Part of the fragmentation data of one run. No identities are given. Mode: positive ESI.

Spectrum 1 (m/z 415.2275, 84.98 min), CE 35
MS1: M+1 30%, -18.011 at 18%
# mz;int
400.9596;7
398.3134;14
397.2640;100
341.0990;9
327.3326;10
326.7015;3
313.1386;33
309.0308;17
303.3000;7
302.2614;5
285.1774;22
283.2823;19
277.0108;11
267.0260;21
245.0952;9
213.1216;4
189.2374;13
150.9607;8

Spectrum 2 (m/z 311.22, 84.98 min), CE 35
# mz;int
293.2167;100
275.1288;15
270.0793;4
237.1835;4
211.1609;6
199.1490;5
181.0357;5
166.9418;3
142.9206;3
128.8789;5

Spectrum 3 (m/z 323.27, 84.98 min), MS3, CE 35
# mz;int
305.3589;100
304.7244;14
303.2871;5
295.2332;7
287.3303;17
281.1704;5
277.3036;8
267.0523;4
247.2706;22
245.3600;13
221.1990;4
211.2253;7
205.1789;11
197.1640;21
194.9345;5
185.2004;5
183.1078;42
179.3710;6
175.1169;4
171.0279;5
169.0451;13
161.0018;4
157.1516;6
150.8462;5
135.1644;8
120.9443;12
119.0290;5
117.1067;6

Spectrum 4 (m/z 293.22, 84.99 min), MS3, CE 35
# mz;int
275.2220;100
251.3141;12
249.3640;25
247.0182;5
240.3090;4
239.2186;10
235.1567;19
225.1040;5
221.2890;3
219.1687;6
209.2386;30
208.5356;5
205.0546;4
197.1508;26
195.4041;7
187.9109;5
178.9309;5
177.0468;6
175.2116;3
169.1801;5
163.0367;22
160.8724;3
159.2611;4
153.0916;8
135.1615;8
109.2765;5
105.1415;4
85.0049;4

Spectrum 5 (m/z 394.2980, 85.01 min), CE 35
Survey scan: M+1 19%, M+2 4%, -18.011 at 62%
# mz;int
377.6730;5
377.0720;23
376.3028;55
367.0699;4
359.6974;15
358.9322;25
342.7841;19
341.3028;100
336.9601;6
322.9739;11
310.3878;8
309.2444;11
308.2413;9
266.9016;9
214.0257;3
200.9638;6

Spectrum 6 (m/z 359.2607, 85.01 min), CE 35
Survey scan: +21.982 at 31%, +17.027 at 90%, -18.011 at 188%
# mz;int
341.3492;100
323.2690;5
265.3247;13
251.2881;17

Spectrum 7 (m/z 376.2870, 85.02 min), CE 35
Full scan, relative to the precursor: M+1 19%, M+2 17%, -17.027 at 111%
# mz;int
359.1150;34
344.8738;18
341.3021;100
331.1440;8
326.7786;9
309.2558;3
304.0387;3
290.8389;9
285.1170;7
277.3185;10
251.2183;5
214.9733;10
195.0443;3
169.0177;6

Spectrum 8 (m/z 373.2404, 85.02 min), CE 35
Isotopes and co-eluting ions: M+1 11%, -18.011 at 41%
# mz;int
363.8234;12
356.1384;8
355.1781;100
337.4034;6
329.0780;6
327.1409;7
281.2220;16
279.2422;18
273.1816;7
265.0516;11
262.7084;4
183.0177;3
173.1266;5
161.1733;12
151.0450;4

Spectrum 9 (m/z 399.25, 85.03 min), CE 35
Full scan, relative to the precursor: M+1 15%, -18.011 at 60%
# mz;int
390.3189;4
382.1595;6
381.2893;100
369.1548;6
363.3266;6
353.1716;12
344.8242;4
341.3901;5
325.3871;5
313.1247;15
311.3758;46
299.2016;9
297.8460;12
297.2364;33
284.9582;8
283.1390;33
277.3363;5
272.2461;5
269.0413;15
267.9139;8
267.2249;9
255.1342;8
241.2935;9
239.2703;7
228.0737;7
226.2677;6
205.7917;5
124.8322;5

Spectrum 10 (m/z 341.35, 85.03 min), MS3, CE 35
# mz;int
323.3659;100
313.3587;30
305.1639;21
297.3871;70
295.4346;31
253.3652;25
251.3045;16
239.3569;9
233.4673;17
213.2309;36
205.5122;14
185.1641;13
171.1356;14
156.2913;7
151.2241;7
137.0605;13

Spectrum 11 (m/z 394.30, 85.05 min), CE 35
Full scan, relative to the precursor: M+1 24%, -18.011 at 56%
# mz;int
376.4453;23
359.3408;11
350.7147;12
341.4235;100
340.7953;10
337.1995;5
323.1547;9
309.1343;3
301.3576;8
277.1548;19
257.1564;4
227.0561;3
201.1500;10
199.0864;12
165.0646;10

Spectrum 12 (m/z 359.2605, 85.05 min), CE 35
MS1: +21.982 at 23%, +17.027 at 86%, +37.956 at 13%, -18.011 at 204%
# mz;int
342.2253;5
341.4067;100
340.8025;15
323.3609;4
307.3387;4
299.1876;5
251.2858;20
143.1545;4

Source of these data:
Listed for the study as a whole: food metagenome, blank sample
Mass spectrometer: LTQ-FT (Thermo Fisher Scientific)
Sample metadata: organism: food metagenome; food: Yogurt
Title: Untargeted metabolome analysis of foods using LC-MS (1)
